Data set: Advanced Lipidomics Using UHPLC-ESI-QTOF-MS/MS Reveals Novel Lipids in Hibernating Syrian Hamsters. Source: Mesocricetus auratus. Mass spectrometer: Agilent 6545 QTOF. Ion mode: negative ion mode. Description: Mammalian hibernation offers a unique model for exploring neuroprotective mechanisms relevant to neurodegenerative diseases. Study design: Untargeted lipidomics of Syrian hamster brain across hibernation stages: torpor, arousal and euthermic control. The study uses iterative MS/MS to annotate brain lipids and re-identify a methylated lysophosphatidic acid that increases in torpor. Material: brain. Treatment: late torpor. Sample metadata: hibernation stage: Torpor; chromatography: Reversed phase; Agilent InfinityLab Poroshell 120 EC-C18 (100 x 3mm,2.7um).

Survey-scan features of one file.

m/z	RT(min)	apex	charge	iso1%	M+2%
743.603	4.87	1.2e3	1	72	-
842.552	4.89	1.5e3	-	-	-
407.314	4.89	9.7e2	-	-	-
770.503	4.90	2.8e3	1	50	-
917.538	4.90	2.4e3	1	53	29
483.347	4.90	1.9e3	-	-	-
916.471	4.92	2.0e3	2	90	-
822.541	4.92	1.3e3	1	56	79
801.542	4.92	9.6e2	-	-	-
840.536	4.92	1.0e3	-	-	-
405.338	4.92	9.9e2	-	-	-
916.589	4.93	3.7e3	1	43	-
421.304	4.93	2.3e3	1	27	39
998.591	4.93	1.5e3	1	59	-
1105.036	4.93	1.3e3	2	88	-
957.469	4.93	1.1e3	2	60	-
800.538	4.94	1.4e3	-	-	-
383.352	4.95	5.9e3	1	27	-
784.546	4.95	1.0e3	1	65	-
832.558	4.95	9.9e2	-	-	-
1136.024	4.97	2.7e3	2	102	-
171.102	4.97	1.7e3	-	-	-
522.277	4.97	1.2e3	-	-	-
1084.032	4.97	7.4e3	2	109	-
158.974	4.97	1.5e3	-	-	-
1095.022	4.98	5.2e3	2	100	-
471.368	5.00	4.6e3	1	32	-
433.331	5.00	1.7e3	-	-	-
830.551	5.01	1.5e3	1	63	-
942.603	5.01	1.0e3	-	-	-
477.357	5.02	7.0e3	1	34	-
860.600	5.02	2.3e3	1	52	-
679.528	5.02	1.5e3	-	-	-
183.102	5.02	1.5e3	-	-	-
826.525	5.02	9.6e2	-	-	-
680.525	5.02	6.8e3	1	44	13
1115.019	5.02	5.5e3	2	127	-
708.503	5.02	2.6e3	1	48	-
1126.009	5.02	1.9e3	2	125	-
789.498	5.02	1.4e3	1	57	-
